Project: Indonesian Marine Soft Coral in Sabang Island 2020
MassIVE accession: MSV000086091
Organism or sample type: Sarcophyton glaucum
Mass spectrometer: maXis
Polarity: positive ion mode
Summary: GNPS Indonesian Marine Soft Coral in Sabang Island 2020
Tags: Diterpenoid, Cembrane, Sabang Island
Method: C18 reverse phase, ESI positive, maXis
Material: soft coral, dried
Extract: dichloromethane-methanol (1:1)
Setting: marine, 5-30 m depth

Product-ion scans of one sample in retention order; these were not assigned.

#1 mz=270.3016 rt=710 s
ABUNDANT [33-100%]: 186.200, 270.301 | LESS ABUNDANT [8-33%]: 226.237 | LOW ABUNDANCE [0-8%]: 81.034, 85.066, 102.095, 114.098, 116.944, 184.185, 187.203, 188.204, 204.039, 227.240, 268.247

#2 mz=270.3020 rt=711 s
ABUNDANT [33-100%]: 270.302 | LESS ABUNDANT [8-33%]: 186.202, 187.207, 226.235 | LOW ABUNDANCE [0-8%]: 69.033, 85.067, 94.040, 102.096, 137.068, 158.169, 181.066, 184.186, 254.235, 268.254

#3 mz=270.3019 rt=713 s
ABUNDANT [33-100%]: 270.301 | LESS ABUNDANT [8-33%]: 186.201, 226.235 | LOW ABUNDANCE [0-8%]: 81.035, 83.052, 202.028, 227.238, 230.147, 254.222, 268.250

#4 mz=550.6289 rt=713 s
ABUNDANT [33-100%]: 550.627 | LOW ABUNDANCE [0-8%]: 123.014, 193.060, 205.065, 265.090, 296.320, 298.332, 321.121, 347.175, 365.186, 421.176, 491.320, 547.276, 547.323

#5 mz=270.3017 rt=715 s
ABUNDANT [33-100%]: 186.201, 270.302 | LESS ABUNDANT [8-33%]: 226.236 | LOW ABUNDANCE [0-8%]: 83.052, 158.168, 159.169, 184.187, 187.203, 188.203, 195.074, 204.039, 227.237, 230.127, 254.236

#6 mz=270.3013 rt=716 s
ABUNDANT [33-100%]: 186.201, 270.302 | LESS ABUNDANT [8-33%]: 226.235 | LOW ABUNDANCE [0-8%]: 102.094, 139.125, 184.186, 187.205, 211.076, 227.238

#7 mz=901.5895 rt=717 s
ABUNDANT [33-100%]: 591.260, 592.263, 623.287, 901.584 | LESS ABUNDANT [8-33%]: 531.234, 559.233, 563.264, 593.268, 622.276, 624.291, 869.561, 870.565 | LOW ABUNDANCE [0-8%]: 607.251, 625.283

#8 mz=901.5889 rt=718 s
ABUNDANT [33-100%]: 591.259, 623.287, 901.585 | LESS ABUNDANT [8-33%]: 531.238, 559.235, 563.266, 592.263, 622.279, 624.288, 869.560, 870.568 | LOW ABUNDANCE [0-8%]: 564.268, 590.258, 593.271

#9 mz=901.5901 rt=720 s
ABUNDANT [33-100%]: 591.260, 592.263, 623.288, 901.591 | LESS ABUNDANT [8-33%]: 531.237, 559.236, 563.266, 593.265, 622.280, 624.290, 869.559, 870.566 | LOW ABUNDANCE [0-8%]: 564.261, 625.293

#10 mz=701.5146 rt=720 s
ABUNDANT [33-100%]: 293.123, 701.513 | LESS ABUNDANT [8-33%]: 294.126 | LOW ABUNDANCE [0-8%]: 147.090, 226.931, 237.091, 295.123, 317.162, 321.157, 336.318, 359.282, 400.316, 699.363, 699.538

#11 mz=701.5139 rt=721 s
ABUNDANT [33-100%]: 293.123, 701.512 | LESS ABUNDANT [8-33%]: 294.127 | LOW ABUNDANCE [0-8%]: 123.013, 226.934, 295.129, 317.157, 321.157, 359.282, 699.545, 699.600

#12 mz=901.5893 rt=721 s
ABUNDANT [33-100%]: 591.259, 592.261, 623.287, 901.589 | LESS ABUNDANT [8-33%]: 531.235, 559.231, 563.264, 622.279, 624.292, 869.558, 870.565 | LOW ABUNDANCE [0-8%]: 590.250, 593.266, 625.285

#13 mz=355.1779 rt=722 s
ABUNDANT [33-100%]: 355.180 | LESS ABUNDANT [8-33%]: 121.034, 179.082, 181.061, 223.075, 295.139, 353.141 | LOW ABUNDANCE [0-8%]: 123.015, 177.068, 183.042, 184.958, 294.288, 295.102, 296.142

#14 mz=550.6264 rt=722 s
ABUNDANT [33-100%]: 550.628 | LOW ABUNDANCE [0-8%]: 123.014, 132.963, 163.051, 235.112, 237.088, 251.079, 296.322, 298.332, 307.141, 347.175, 381.131, 547.466, 548.623

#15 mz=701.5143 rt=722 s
ABUNDANT [33-100%]: 293.124, 701.513 | LESS ABUNDANT [8-33%]: 294.127 | LOW ABUNDANCE [0-8%]: 226.936, 295.125, 699.541

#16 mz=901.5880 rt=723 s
ABUNDANT [33-100%]: 591.260, 592.264, 623.286, 901.591 | LESS ABUNDANT [8-33%]: 531.236, 559.229, 563.265, 593.271, 622.280, 624.290, 869.561, 870.573 | LOW ABUNDANCE [0-8%]: 564.267, 625.297

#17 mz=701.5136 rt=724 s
ABUNDANT [33-100%]: 293.123, 701.514 | LESS ABUNDANT [8-33%]: 294.128 | LOW ABUNDANCE [0-8%]: 295.126

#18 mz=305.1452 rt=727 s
ABUNDANT [33-100%]: 305.145 | LOW ABUNDANCE [0-8%]: 91.020, 93.037, 126.944, 131.055, 212.213, 249.097, 303.131, 303.257

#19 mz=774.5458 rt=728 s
ABUNDANT [33-100%]: 163.986, 633.524, 731.502, 732.505, 774.543 | LESS ABUNDANT [8-33%]: 120.937, 145.973, 184.052, 307.287, 463.219, 611.537, 634.523, 733.503, 772.572

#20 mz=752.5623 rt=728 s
ABUNDANT [33-100%]: 361.265, 392.286 | LESS ABUNDANT [8-33%]: 203.161, 294.304, 307.287, 362.268, 393.290 | LOW ABUNDANCE [0-8%]: 95.053, 105.039, 269.213, 330.269, 349.189, 611.536, 612.539

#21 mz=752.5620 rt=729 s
ABUNDANT [33-100%]: 361.264 | LESS ABUNDANT [8-33%]: 203.160, 294.302, 307.288, 362.269, 392.286, 611.540 | LOW ABUNDANCE [0-8%]: 107.054, 119.057, 121.072, 269.213, 330.266, 393.290, 612.543

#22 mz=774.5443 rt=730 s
ABUNDANT [33-100%]: 163.985, 633.522, 731.501, 732.504, 774.543 | LESS ABUNDANT [8-33%]: 120.938, 145.972, 184.052, 307.288, 463.220, 611.539, 634.528, 733.503, 772.576

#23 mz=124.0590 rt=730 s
ABUNDANT [33-100%]: 124.059 | LESS ABUNDANT [8-33%]: 83.025, 107.028, 122.068 | LOW ABUNDANCE [0-8%]: 62.892, 84.008, 93.021, 109.045

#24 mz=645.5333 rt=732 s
ABUNDANT [33-100%]: 264.254, 280.250, 500.477, 502.494, 503.497, 518.490, 520.506, 521.509 | LESS ABUNDANT [8-33%]: 262.239, 265.257, 281.253, 501.484, 519.495, 522.515

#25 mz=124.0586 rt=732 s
ABUNDANT [33-100%]: 124.058 | LESS ABUNDANT [8-33%]: 83.026, 107.032, 122.066 | LOW ABUNDANCE [0-8%]: 65.994, 79.022, 80.014, 82.031, 84.024, 95.030, 106.034, 108.046, 120.054, 121.060

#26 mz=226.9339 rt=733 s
ABUNDANT [33-100%]: 184.185 | LESS ABUNDANT [8-33%]: 90.944, 124.059, 148.062 | LOW ABUNDANCE [0-8%]: 69.032, 83.051, 86.062, 97.069, 107.029, 109.069, 128.117, 146.058, 185.190, 213.092

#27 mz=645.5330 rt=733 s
ABUNDANT [33-100%]: 264.254, 280.250, 500.477, 502.495, 503.498, 518.490, 520.506 | LESS ABUNDANT [8-33%]: 262.237, 265.256, 281.254, 501.484, 519.495, 521.509, 522.516

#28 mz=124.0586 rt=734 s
ABUNDANT [33-100%]: 124.060 | LESS ABUNDANT [8-33%]: 80.016, 83.025, 107.030 | LOW ABUNDANCE [0-8%]: 65.998, 98.931, 101.918

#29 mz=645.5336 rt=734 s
ABUNDANT [33-100%]: 264.254, 280.250, 500.479, 502.495, 503.497, 518.491, 520.506, 521.508 | LESS ABUNDANT [8-33%]: 262.239, 265.257, 501.481, 519.493 | LOW ABUNDANCE [0-8%]: 281.254, 504.503

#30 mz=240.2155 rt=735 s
ABUNDANT [33-100%]: 198.200 | LESS ABUNDANT [8-33%]: 83.051, 100.079, 199.205, 240.217 | LOW ABUNDANCE [0-8%]: 69.031, 97.073, 111.087, 115.933, 128.115, 137.105, 137.941, 190.856, 210.873
